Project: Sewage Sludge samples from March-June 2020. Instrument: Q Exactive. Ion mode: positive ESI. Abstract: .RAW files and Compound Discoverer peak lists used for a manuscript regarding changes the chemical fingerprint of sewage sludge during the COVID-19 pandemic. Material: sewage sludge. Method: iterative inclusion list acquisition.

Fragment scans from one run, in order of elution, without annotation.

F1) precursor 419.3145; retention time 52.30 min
peak_mz | Relative intensity (%)
309.8919 | 2
167.0341 | 4
149.0232 | 100
127.1478 | 3
92.0097 | 2
85.1018 | 30
71.0863 | 57
57.0707 | 33

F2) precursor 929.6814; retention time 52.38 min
peak_mz | Relative intensity (%)
690.8416 | 5
497.3559 | 13
483.3436 | 100
469.3281 | 77
455.3118 | 7
204.9715 | 5
121.0294 | 5

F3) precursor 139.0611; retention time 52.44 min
peak_mz | Relative intensity (%)
139.0612 | 69
121.0510 | 4
121.0399 | 6
116.9720 | 100
115.9641 | 25
111.0667 | 7
99.9039 | 3
92.0140 | 4
69.0455 | 51
63.0646 | 3
57.9357 | 23

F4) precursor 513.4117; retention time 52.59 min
peak_mz | Relative intensity (%)
513.4125 | 100
396.9121 | 8
62.9289 | 5
56.0086 | 7

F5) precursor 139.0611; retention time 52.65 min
peak_mz | Relative intensity (%)
139.0611 | 56
126.9534 | 4
121.0510 | 5
121.0399 | 6
116.9720 | 100
115.9641 | 23
111.0666 | 7
69.0455 | 53
57.9357 | 29

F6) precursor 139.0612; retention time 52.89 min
peak_mz | Relative intensity (%)
139.0612 | 56
121.0400 | 4
116.9721 | 100
115.9643 | 26
111.0666 | 4
98.9619 | 5
80.0647 | 3
69.0455 | 46
57.9356 | 24
55.9577 | 2

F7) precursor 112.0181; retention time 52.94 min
peak_mz | Relative intensity (%)
107.0127 | 17
98.0076 | 100
97.0098 | 8
89.0024 | 37

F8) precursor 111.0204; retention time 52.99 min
peak_mz | Relative intensity (%)
111.0206 | 3
106.0151 | 18
97.0099 | 100
88.0048 | 42
57.9357 | 2

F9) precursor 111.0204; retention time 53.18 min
peak_mz | Relative intensity (%)
111.0210 | 5
106.0151 | 16
97.0100 | 100
92.0099 | 3
88.0048 | 47
78.9952 | 3

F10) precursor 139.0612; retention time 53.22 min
peak_mz | Relative intensity (%)
139.0611 | 46
133.9749 | 4
121.1011 | 4
121.0509 | 4
121.0397 | 4
116.9721 | 100
115.9641 | 28
111.0666 | 8
98.9624 | 4
69.0455 | 43
57.9357 | 25

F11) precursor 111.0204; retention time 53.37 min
peak_mz | Relative intensity (%)
111.0209 | 4
106.0152 | 20
97.0099 | 100
88.0047 | 42
78.9949 | 3

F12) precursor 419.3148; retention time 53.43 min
peak_mz | Relative intensity (%)
199.1280 | 6
149.0231 | 100
120.8330 | 5
85.1018 | 47
71.0863 | 81
57.0708 | 42

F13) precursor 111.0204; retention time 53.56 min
peak_mz | Relative intensity (%)
111.0211 | 4
106.0151 | 21
97.0099 | 100
92.0105 | 3
88.0047 | 46
78.9996 | 3
78.9951 | 3

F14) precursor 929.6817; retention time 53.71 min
peak_mz | Relative intensity (%)
741.2742 | 7
681.9886 | 6
681.8720 | 8
576.2200 | 6
483.3445 | 95
469.3276 | 100
244.2830 | 6
95.0977 | 5
92.0153 | 6
92.0103 | 12

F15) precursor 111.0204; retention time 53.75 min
peak_mz | Relative intensity (%)
111.0208 | 4
106.0151 | 15
97.0100 | 100
88.0048 | 40
78.9994 | 2
78.9951 | 4

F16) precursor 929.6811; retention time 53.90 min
peak_mz | Relative intensity (%)
820.1478 | 6
722.3072 | 7
505.2542 | 6
483.3441 | 89
469.3279 | 100
357.2046 | 5
280.0817 | 5
275.8552 | 6
92.0114 | 15
90.0405 | 4
71.0331 | 5

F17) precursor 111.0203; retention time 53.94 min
peak_mz | Relative intensity (%)
111.0208 | 5
106.0151 | 22
104.8602 | 3
103.0102 | 2
97.0099 | 100
92.0131 | 3
88.0048 | 35
78.9949 | 3
63.9979 | 2

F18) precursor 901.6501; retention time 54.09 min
peak_mz | Relative intensity (%)
893.2645 | 4
681.9531 | 7
657.2311 | 4
469.3280 | 100
455.3122 | 75
329.1738 | 5
264.8701 | 5
229.1215 | 4
92.0125 | 11

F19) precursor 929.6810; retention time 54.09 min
peak_mz | Relative intensity (%)
751.2023 | 7
680.1049 | 7
510.4227 | 8
483.3448 | 100
469.3281 | 91
469.2674 | 11
429.7463 | 6
422.8539 | 7
92.0119 | 21
72.0594 | 5

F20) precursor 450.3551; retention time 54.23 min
peak_mz | Relative intensity (%)
151.0287 | 38
150.0268 | 49
149.0228 | 42
92.0102 | 10
87.1084 | 8
86.1050 | 48
85.1018 | 72
72.0896 | 50
71.0863 | 100
58.0741 | 42
58.0303 | 7
57.0708 | 100

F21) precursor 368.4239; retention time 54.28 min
peak_mz | Relative intensity (%)
368.4246 | 100
107.0475 | 3
92.0114 | 11
73.9970 | 3
71.0861 | 3
60.0816 | 12

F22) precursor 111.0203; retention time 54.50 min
peak_mz | Relative intensity (%)
111.0208 | 6
106.0150 | 22
102.9893 | 2
97.0099 | 100
92.0106 | 3
88.0048 | 45
78.9997 | 3
78.9952 | 3
53.9598 | 3

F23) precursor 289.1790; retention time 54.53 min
peak_mz | Relative intensity (%)
150.8511 | 4
149.0235 | 17
92.0133 | 4
85.1017 | 64
71.0863 | 94
57.0708 | 100
53.0031 | 7
51.0019 | 3

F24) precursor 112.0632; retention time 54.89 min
peak_mz | Relative intensity (%)
112.0633 | 59
97.0400 | 3
86.0244 | 2
84.0690 | 2
83.0609 | 5
71.0373 | 52
70.0533 | 100
55.0187 | 5

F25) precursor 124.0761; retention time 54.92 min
peak_mz | Relative intensity (%)
83.0565 | 100
83.0504 | 16
82.0532 | 56
81.0455 | 3

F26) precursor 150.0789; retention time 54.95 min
peak_mz | Relative intensity (%)
85.0402 | 3
68.0332 | 67
68.0273 | 15
67.0299 | 100

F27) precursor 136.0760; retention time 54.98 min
peak_mz | Relative intensity (%)
110.0432 | 3
96.0689 | 3
95.0560 | 100
94.0532 | 42
94.0484 | 94
94.0421 | 13
93.0452 | 52
85.0357 | 7
85.0298 | 2
84.0324 | 8
83.0246 | 4
68.0502 | 3
54.0347 | 5
